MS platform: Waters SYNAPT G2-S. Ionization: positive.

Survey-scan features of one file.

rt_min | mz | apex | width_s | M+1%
10.19 | 609.261 | 2.4e2 | 68 | -
10.27 | 273.094 | 2.1e3 | 184 | -
10.27 | 318.124 | 5.0e2 | 140 | -
10.27 | 435.169 | 3.2e2 | 53 | -
10.27 | 271.115 | 2.8e2 | 36 | -
10.33 | 383.313 | 1.3e3 | 20 | -
10.33 | 427.338 | 8.1e2 | 23 | -
10.33 | 268.850 | 7.7e2 | 89 | -
10.33 | 285.131 | 4.4e2 | 60 | -
10.33 | 631.274 | 3.8e2 | 71 | -
10.33 | 305.155 | 3.6e2 | 76 | -
10.33 | 352.898 | 3.4e2 | 61 | -
10.33 | 454.830 | 3.0e2 | 64 | -
10.33 | 127.087 | 2.7e2 | 91 | -
10.33 | 343.132 | 2.5e2 | 20 | -
10.41 | 114.066 | 1.3e3 | 32 | -
10.41 | 182.058 | 1.2e3 | 232 | -
10.41 | 381.110 | 7.1e2 | 61 | -
10.41 | 227.126 | 5.1e2 | 61 | -
10.41 | 234.894 | 4.7e2 | 120 | -
10.41 | 395.239 | 3.7e2 | 36 | -
10.41 | 294.939 | 3.4e2 | 81 | -
10.41 | 175.098 | 2.8e2 | 53 | -
10.41 | 206.128 | 2.5e2 | 48 | -
10.47 | 301.162 | 7.9e2 | 216 | -
10.47 | 557.093 | 6.8e2 | 76 | -
10.47 | 284.826 | 4.2e2 | 56 | -
10.47 | 255.121 | 4.2e2 | 148 | -
10.47 | 150.092 | 3.4e2 | 36 | -
10.47 | 245.138 | 3.1e2 | 56 | -
10.47 | 220.107 | 3.0e2 | 48 | -
10.47 | 401.143 | 2.4e2 | 36 | -
10.52 | 514.874 | 6.4e2 | 53 | -
10.52 | 274.098 | 3.2e2 | 84 | -
10.52 | 761.571 | 3.2e2 | 36 | -
10.52 | 559.088 | 3.1e2 | 49 | -
10.52 | 327.381 | 3.0e2 | 40 | -
10.60 | 135.003 | 4.0e2 | 224 | -
10.60 | 533.219 | 3.9e2 | 196 | -
10.60 | 232.170 | 2.8e2 | 36 | -
10.60 | 279.159 | 1.7e2 | 44 | -
10.66 | 397.329 | 1.8e3 | 28 | -
10.66 | 441.354 | 9.5e2 | 16 | -
10.66 | 485.381 | 8.3e2 | 23 | -
10.66 | 304.300 | 4.0e2 | 140 | -
10.66 | 360.363 | 3.0e2 | 28 | -
10.66 | 124.075 | 2.0e2 | 28 | -
10.74 | 553.378 | 1.3e3 | 13 | -
10.74 | 329.193 | 4.2e2 | 71 | -
10.74 | 251.126 | 3.1e2 | 28 | -
10.74 | 299.184 | 2.9e2 | 31 | -
10.74 | 377.178 | 2.6e2 | 31 | -
10.74 | 417.116 | 1.8e2 | 24 | -
10.80 | 639.212 | 1.6e3 | 24 | -
10.80 | 271.151 | 8.8e2 | 236 | -
10.80 | 151.087 | 3.8e2 | 68 | -
10.80 | 189.051 | 3.4e2 | 40 | -
10.80 | 343.173 | 3.2e2 | 104 | -
10.80 | 192.139 | 2.7e2 | 92 | -
10.80 | 164.082 | 2.6e2 | 56 | -
10.80 | 152.082 | 2.6e2 | 56 | -
10.80 | 177.139 | 2.2e2 | 56 | -
10.80 | 309.204 | 2.0e2 | 52 | -
10.80 | 286.952 | 1.8e2 | 33 | -
10.87 | 638.213 | 2.2e3 | 15 | -
10.87 | 125.108 | 2.0e3 | 227 | 16
10.87 | 230.248 | 8.3e2 | 115 | -
10.87 | 289.123 | 6.5e2 | 31 | -
10.87 | 165.102 | 4.0e2 | 116 | -
10.87 | 656.791 | 3.7e2 | 64 | -
10.87 | 283.225 | 3.6e2 | 115 | -
10.87 | 199.094 | 3.1e2 | 28 | -
10.87 | 593.216 | 2.6e2 | 69 | -
10.93 | 398.241 | 5.5e2 | 125 | -
10.93 | 347.131 | 4.7e2 | 121 | -
10.93 | 166.134 | 4.1e2 | 79 | -
10.93 | 175.124 | 3.6e2 | 89 | -
10.93 | 174.104 | 3.4e2 | 89 | -
10.93 | 130.159 | 2.9e2 | 44 | -
10.93 | 155.118 | 2.4e2 | 48 | -
10.93 | 152.107 | 2.2e2 | 44 | -
10.99 | 441.297 | 2.2e3 | 20 | 33
10.99 | 582.867 | 5.2e2 | 51 | -
10.99 | 333.152 | 4.9e2 | 145 | -
10.99 | 258.139 | 3.2e2 | 56 | -
10.99 | 520.819 | 2.9e2 | 48 | -
10.99 | 421.319 | 2.8e2 | 20 | -
10.99 | 740.746 | 2.8e2 | 24 | -
10.99 | 255.978 | 2.6e2 | 87 | -
10.99 | 420.884 | 2.5e2 | 64 | -
10.99 | 565.228 | 2.5e2 | 44 | -
10.99 | 167.093 | 2.2e2 | 40 | -
11.07 | 650.848 | 4.5e2 | 59 | -
11.07 | 178.123 | 4.3e2 | 97 | -
11.07 | 161.107 | 3.9e2 | 140 | -
11.07 | 179.129 | 3.2e2 | 64 | -
11.07 | 834.734 | 3.2e2 | 25 | -
11.07 | 349.183 | 2.7e2 | 28 | -
11.07 | 845.701 | 2.5e2 | 56 | -
11.07 | 333.335 | 2.5e2 | 51 | -
